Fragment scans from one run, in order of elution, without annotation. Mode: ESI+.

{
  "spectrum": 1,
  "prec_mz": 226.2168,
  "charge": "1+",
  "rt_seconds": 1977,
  "mz": [86.105,100.094,123.145,141.170,150.191,166.086,167.151,168.174,208.169,226.217],
  "RelativeIntensity": [31,34,7,22,8,57,26,12,6,100]
}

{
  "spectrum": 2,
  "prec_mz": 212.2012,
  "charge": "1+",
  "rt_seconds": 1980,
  "mz": [72.084,86.066,100.118,123.078,141.108,152.118,153.145,170.125,194.214,195.232],
  "RelativeIntensity": [39,100,51,15,45,35,20,10,14,9]
}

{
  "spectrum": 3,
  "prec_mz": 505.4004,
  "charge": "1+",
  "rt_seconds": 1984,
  "mz": [387.107,419.786,421.045,423.119,445.254,447.206,487.523,488.342,496.864,497.483],
  "RelativeIntensity": [23,18,38,27,37,82,91,50,100,81]
}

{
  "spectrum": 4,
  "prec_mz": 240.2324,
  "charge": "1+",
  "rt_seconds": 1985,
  "mz": [86.111,100.104,141.091,164.153,180.116,181.168,182.229,183.223,222.176,223.167],
  "RelativeIntensity": [20,100,28,23,60,94,14,11,13,17]
}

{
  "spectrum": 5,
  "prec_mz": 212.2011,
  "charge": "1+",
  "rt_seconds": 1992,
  "mz": [58.060,100.134,108.125,122.126,123.121,127.113,141.130,170.218,194.226,195.226],
  "RelativeIntensity": [7,100,7,6,16,7,71,8,16,12]
}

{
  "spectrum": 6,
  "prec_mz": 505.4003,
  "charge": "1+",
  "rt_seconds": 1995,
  "mz": [417.217,419.934,421.122,445.345,447.208,448.165,463.226,487.192,488.267,497.094],
  "RelativeIntensity": [12,17,17,28,42,13,14,59,38,100]
}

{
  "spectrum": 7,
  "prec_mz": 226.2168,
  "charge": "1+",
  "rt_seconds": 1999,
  "mz": [86.119,100.115,123.083,140.185,141.104,165.146,166.191,167.178,169.172,208.244],
  "RelativeIntensity": [68,73,16,6,45,7,100,56,6,10]
}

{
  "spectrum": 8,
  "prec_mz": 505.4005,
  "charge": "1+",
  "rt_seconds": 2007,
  "mz": [356.150,421.011,431.210,445.187,446.263,447.308,469.205,487.332,488.391,496.993],
  "RelativeIntensity": [10,12,9,39,11,30,9,48,22,100]
}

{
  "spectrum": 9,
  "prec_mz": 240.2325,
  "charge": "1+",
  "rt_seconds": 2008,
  "mz": [86.120,100.100,141.091,164.146,180.106,181.171,182.198,183.188,222.201,240.235],
  "RelativeIntensity": [4,27,8,8,20,29,5,3,4,100]
}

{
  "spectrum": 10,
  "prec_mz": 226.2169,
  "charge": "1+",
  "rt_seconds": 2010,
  "mz": [100.105,123.112,141.129,150.155,166.109,167.167,168.183,184.071,208.197,209.252],
  "RelativeIntensity": [72,12,34,15,100,64,22,12,15,12]
}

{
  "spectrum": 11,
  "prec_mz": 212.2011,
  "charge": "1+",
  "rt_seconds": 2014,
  "mz": [58.057,72.092,86.102,123.144,127.145,141.118,152.180,153.140,170.183,194.198],
  "RelativeIntensity": [3,44,100,16,11,38,37,26,9,13]
}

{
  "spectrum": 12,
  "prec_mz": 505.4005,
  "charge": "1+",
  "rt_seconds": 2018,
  "mz": [355.368,420.036,421.106,445.183,446.244,447.189,487.350,488.370,496.864,505.402],
  "RelativeIntensity": [6,14,7,13,6,19,28,18,24,100]
}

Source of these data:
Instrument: LTQ Velos ETD
Sample: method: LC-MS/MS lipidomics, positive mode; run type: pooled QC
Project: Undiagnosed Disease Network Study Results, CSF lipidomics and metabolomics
